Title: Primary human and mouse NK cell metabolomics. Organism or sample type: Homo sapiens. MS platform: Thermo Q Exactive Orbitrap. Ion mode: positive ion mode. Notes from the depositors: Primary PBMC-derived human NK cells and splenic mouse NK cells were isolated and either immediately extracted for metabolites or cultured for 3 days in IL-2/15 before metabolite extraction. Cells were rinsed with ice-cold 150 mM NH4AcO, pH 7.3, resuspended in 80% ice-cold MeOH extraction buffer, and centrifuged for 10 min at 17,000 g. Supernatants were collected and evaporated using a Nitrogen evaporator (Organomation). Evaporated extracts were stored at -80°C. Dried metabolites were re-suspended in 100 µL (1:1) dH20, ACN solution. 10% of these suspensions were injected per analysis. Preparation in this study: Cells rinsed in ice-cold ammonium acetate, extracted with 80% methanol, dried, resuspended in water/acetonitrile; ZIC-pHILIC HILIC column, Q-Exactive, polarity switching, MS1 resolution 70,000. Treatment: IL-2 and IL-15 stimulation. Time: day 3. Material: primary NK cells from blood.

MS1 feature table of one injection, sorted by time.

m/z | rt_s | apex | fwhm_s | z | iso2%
435.146 | 708 | 1.5e4 | 13 | - | -
311.035 | 708 | 1.5e4 | 17 | - | -
147.122 | 708 | 1.4e4 | 13 | - | -
251.135 | 708 | 1.4e4 | 17 | - | -
173.109 | 708 | 1.3e4 | 20 | - | -
185.059 | 708 | 1.3e4 | 20 | - | -
289.041 | 708 | 1.3e4 | 24 | - | -
215.102 | 708 | 1.2e4 | 20 | - | -
377.161 | 708 | 1.2e4 | 14 | - | -
203.070 | 708 | 1.2e4 | 17 | - | -
402.164 | 708 | 1.1e4 | 13 | - | -
198.209 | 708 | 1.0e4 | 38 | - | -
200.164 | 708 | 9.6e3 | 44 | - | -
147.080 | 708 | 9.6e3 | 41 | - | -
111.092 | 708 | 9.5e3 | 17 | - | -
462.145 | 708 | 9.3e3 | 59 | - | -
369.022 | 708 | 8.9e3 | 163 | - | -
122.060 | 708 | 8.7e3 | 52 | - | -
170.092 | 708 | 8.3e3 | 17 | - | -
198.112 | 708 | 7.0e3 | 45 | - | -
209.074 | 711 | 6.3e4 | 27 | - | -
714.724 | 711 | 5.6e4 | 44 | - | -
714.558 | 711 | 5.5e4 | 27 | 3 | -
659.900 | 711 | 3.9e4 | 30 | - | -
659.669 | 711 | 2.6e4 | 47 | - | -
249.067 | 711 | 2.5e4 | 27 | - | -
267.058 | 711 | 1.5e4 | 24 | - | -
474.229 | 711 | 1.4e4 | 14 | - | -
857.767 | 711 | 1.1e4 | 27 | - | -
141.113 | 711 | 1.0e4 | 45 | - | -
125.020 | 711 | 8.4e3 | 69 | - | -
83.015 | 711 | 7.5e3 | 72 | - | -
231.069 | 715 | 3.5e4 | 27 | - | -
212.078 | 715 | 1.6e4 | 13 | - | -
779.789 | 715 | 1.5e4 | 37 | - | -
857.668 | 715 | 1.3e4 | 37 | - | -
369.383 | 715 | 1.2e4 | 13 | - | -
263.146 | 715 | 1.1e4 | 44 | - | -
857.469 | 718 | 2.0e4 | 30 | - | -
117.070 | 718 | 8.2e3 | 55 | - | -
186.944 | 721 | 2.4e4 | 14 | - | -
84.012 | 721 | 9.3e3 | 129 | - | -
659.592 | 725 | 2.6e4 | 13 | - | -
199.169 | 725 | 1.8e4 | 423 | - | -
173.081 | 725 | 1.6e4 | 123 | - | -
70.065 | 728 | 9.4e4 | 20 | - | -
82.014 | 728 | 6.5e4 | 303 | - | -
175.143 | 728 | 3.8e4 | 17 | - | -
102.013 | 728 | 1.9e4 | 217 | - | -
138.053 | 728 | 1.8e4 | 30 | - | -
234.185 | 728 | 1.6e4 | 255 | - | -
119.090 | 728 | 1.5e4 | 363 | - | -
151.112 | 728 | 1.3e4 | 413 | - | -
117.066 | 728 | 1.3e4 | 363 | - | -
240.112 | 728 | 1.2e4 | 24 | - | -
989.528 | 731 | 1.1e5 | 24 | 1 | -
114.103 | 731 | 8.3e4 | 20 | - | -
989.645 | 731 | 7.8e4 | 20 | 1 | 47
989.586 | 731 | 6.8e4 | 20 | 1 | -
371.199 | 731 | 6.6e4 | 14 | - | -
988.585 | 731 | 6.3e4 | 17 | - | -
933.886 | 731 | 5.8e4 | 17 | 2 | -
213.074 | 731 | 5.1e4 | 20 | - | -
393.181 | 731 | 4.7e4 | 14 | - | -
989.350 | 731 | 4.5e4 | 14 | - | -
415.175 | 731 | 4.3e4 | 17 | - | -
990.171 | 731 | 3.8e4 | 20 | 1 | -
885.366 | 731 | 3.7e4 | 30 | - | -
779.427 | 731 | 3.6e4 | 44 | - | -
408.188 | 731 | 3.4e4 | 20 | - | -
884.472 | 731 | 3.3e4 | 24 | - | -
237.080 | 731 | 3.2e4 | 24 | - | -
235.056 | 731 | 3.1e4 | 20 | - | -
213.065 | 731 | 2.8e4 | 24 | - | -
87.079 | 731 | 2.7e4 | 13 | - | -
254.092 | 731 | 2.7e4 | 17 | - | -
993.701 | 731 | 2.6e4 | 27 | - | -
74.024 | 731 | 2.3e4 | 17 | - | -
215.098 | 731 | 2.0e4 | 14 | - | -
133.097 | 731 | 2.0e4 | 24 | - | -
988.408 | 731 | 1.8e4 | 27 | - | -
936.220 | 731 | 1.8e4 | 27 | - | -
884.997 | 731 | 1.7e4 | 20 | - | -
70.064 | 731 | 1.5e4 | 30 | - | -
238.114 | 735 | 7.4e4 | 20 | - | -
990.469 | 735 | 6.6e4 | 20 | - | -
988.645 | 735 | 6.4e4 | 17 | - | -
933.718 | 735 | 6.3e4 | 14 | - | -
933.771 | 735 | 6.2e4 | 17 | 1 | 62
934.442 | 735 | 6.0e4 | 17 | 2 | -
989.471 | 735 | 5.9e4 | 24 | - | -
935.553 | 735 | 5.0e4 | 20 | - | -
885.472 | 735 | 4.9e4 | 14 | 1 | -
934.884 | 735 | 4.4e4 | 14 | 2 | -
988.470 | 735 | 4.4e4 | 17 | - | -
180.074 | 735 | 3.9e4 | 20 | - | -
219.070 | 735 | 3.8e4 | 24 | - | -
884.789 | 735 | 3.7e4 | 17 | - | -
990.821 | 735 | 3.4e4 | 30 | - | -
885.579 | 735 | 3.3e4 | 17 | - | -
935.941 | 735 | 3.0e4 | 20 | 2 | -
884.629 | 735 | 2.9e4 | 17 | - | -
988.762 | 735 | 2.9e4 | 30 | - | -
175.098 | 735 | 2.4e4 | 20 | - | -
986.230 | 735 | 2.3e4 | 20 | - | -
990.882 | 735 | 2.2e4 | 17 | - | -
990.055 | 735 | 2.2e4 | 27 | 1 | -
938.050 | 735 | 2.1e4 | 20 | - | -
991.229 | 735 | 2.0e4 | 20 | - | -
205.199 | 735 | 2.0e4 | 44 | - | -
131.129 | 735 | 2.0e4 | 24 | - | -
259.062 | 735 | 1.9e4 | 20 | - | -
115.087 | 735 | 1.9e4 | 24 | - | -
317.059 | 735 | 1.5e4 | 17 | - | -
139.050 | 735 | 1.3e4 | 67 | - | -
151.096 | 735 | 1.2e4 | 61 | - | -
934.610 | 738 | 9.0e4 | 14 | 1 | -
990.405 | 738 | 6.8e4 | 20 | 1 | -
989.760 | 738 | 6.3e4 | 20 | 1 | -
988.705 | 738 | 4.9e4 | 20 | 1 | 92
934.663 | 738 | 4.8e4 | 23 | 3 | -
933.996 | 738 | 4.6e4 | 20 | 2 | -
933.609 | 738 | 4.5e4 | 17 | 3 | -
988.528 | 738 | 4.5e4 | 17 | - | -
935.495 | 738 | 4.3e4 | 23 | 2 | -
934.829 | 738 | 3.5e4 | 20 | 2 | -
241.064 | 738 | 3.5e4 | 24 | - | -
989.232 | 738 | 3.4e4 | 20 | - | -
885.259 | 738 | 3.0e4 | 20 | - | -
885.839 | 738 | 2.8e4 | 20 | - | -
991.936 | 738 | 1.9e4 | 27 | - | -
934.055 | 738 | 1.7e4 | 37 | 3 | -
934.552 | 741 | 5.9e4 | 23 | 2 | -
935.830 | 741 | 2.9e4 | 24 | - | -
935.444 | 741 | 2.5e4 | 24 | 3 | -
885.524 | 741 | 2.4e4 | 24 | - | -
989.821 | 741 | 2.4e4 | 31 | - | -
988.998 | 741 | 2.3e4 | 23 | - | -
236.997 | 745 | 1.3e4 | 120 | - | -
180.086 | 748 | 1.5e4 | 151 | - | -
198.185 | 748 | 1.3e4 | 61 | - | -
220.132 | 748 | 1.1e4 | 187 | - | -
710.076 | 748 | 1.0e4 | 41 | - | -
132.102 | 748 | 9.2e3 | 177 | - | -
279.158 | 748 | 8.7e3 | 180 | - | -
169.086 | 748 | 7.6e3 | 180 | - | -
114.955 | 748 | 7.3e3 | 127 | - | -
187.107 | 748 | 7.0e3 | 177 | - | -
304.065 | 752 | 5.4e4 | 13 | - | -
166.064 | 752 | 1.5e4 | 339 | - | -
412.192 | 752 | 1.3e4 | 14 | - | -
212.111 | 752 | 1.3e4 | 51 | - | -
165.067 | 752 | 9.7e3 | 163 | - | -
226.107 | 752 | 6.7e3 | 167 | - | -
109.065 | 752 | 6.6e3 | 174 | - | -
228.123 | 752 | 5.9e3 | 141 | - | -
189.134 | 755 | 2.3e4 | 17 | - | -
212.081 | 755 | 1.8e4 | 31 | - | -
172.097 | 755 | 1.0e4 | 160 | - | -
191.128 | 755 | 1.0e4 | 180 | - | -
201.972 | 755 | 8.3e3 | 113 | - | -
123.080 | 758 | 9.8e3 | 177 | - | -
85.029 | 758 | 7.1e3 | 73 | - | -
240.918 | 758 | 4.4e3 | 113 | - | -
164.067 | 762 | 8.7e4 | 360 | - | -
125.038 | 762 | 2.1e4 | 350 | - | -
319.705 | 762 | 8.6e3 | 62 | - | -
113.060 | 762 | 7.8e3 | 170 | - | -
215.164 | 762 | 7.3e3 | 170 | - | -
278.011 | 762 | 6.9e3 | 72 | - | -
198.905 | 762 | 6.7e3 | 127 | - | -
126.970 | 762 | 4.6e3 | 45 | - | -
131.089 | 762 | 3.9e3 | 24 | - | -
250.139 | 765 | 3.2e4 | 31 | - | -
233.113 | 765 | 1.7e4 | 21 | - | -
191.143 | 765 | 8.3e3 | 124 | - | -
142.123 | 765 | 8.0e3 | 173 | - | -
121.101 | 765 | 6.9e3 | 167 | - | -
223.954 | 765 | 5.8e3 | 117 | - | -
122.006 | 769 | 2.3e4 | 150 | - | -
124.041 | 769 | 1.6e4 | 170 | - | -
145.108 | 769 | 1.3e4 | 21 | - | -
399.630 | 769 | 6.7e3 | 110 | - | -
105.074 | 769 | 5.1e3 | 137 | - | -
92.071 | 769 | 4.2e3 | 103 | - | -
212.062 | 769 | 4.0e3 | 24 | - | -
141.051 | 772 | 1.8e4 | 211 | - | -
252.163 | 772 | 1.2e4 | 14 | - | -
111.081 | 772 | 1.1e4 | 184 | - | -
244.934 | 772 | 1.1e4 | 141 | - | -
154.086 | 772 | 1.0e4 | 177 | - | -
532.169 | 772 | 9.3e3 | 41 | - | -
83.015 | 772 | 7.6e3 | 163 | - | -
200.164 | 772 | 6.5e3 | 167 | - | -
227.183 | 772 | 6.4e3 | 147 | - | -
127.039 | 772 | 5.7e3 | 173 | - | -
340.357 | 772 | 4.5e3 | 42 | - | -
139.086 | 772 | 4.1e3 | 31 | - | -
155.081 | 772 | 4.0e3 | 110 | - | -
331.283 | 772 | 3.9e3 | 17 | - | -
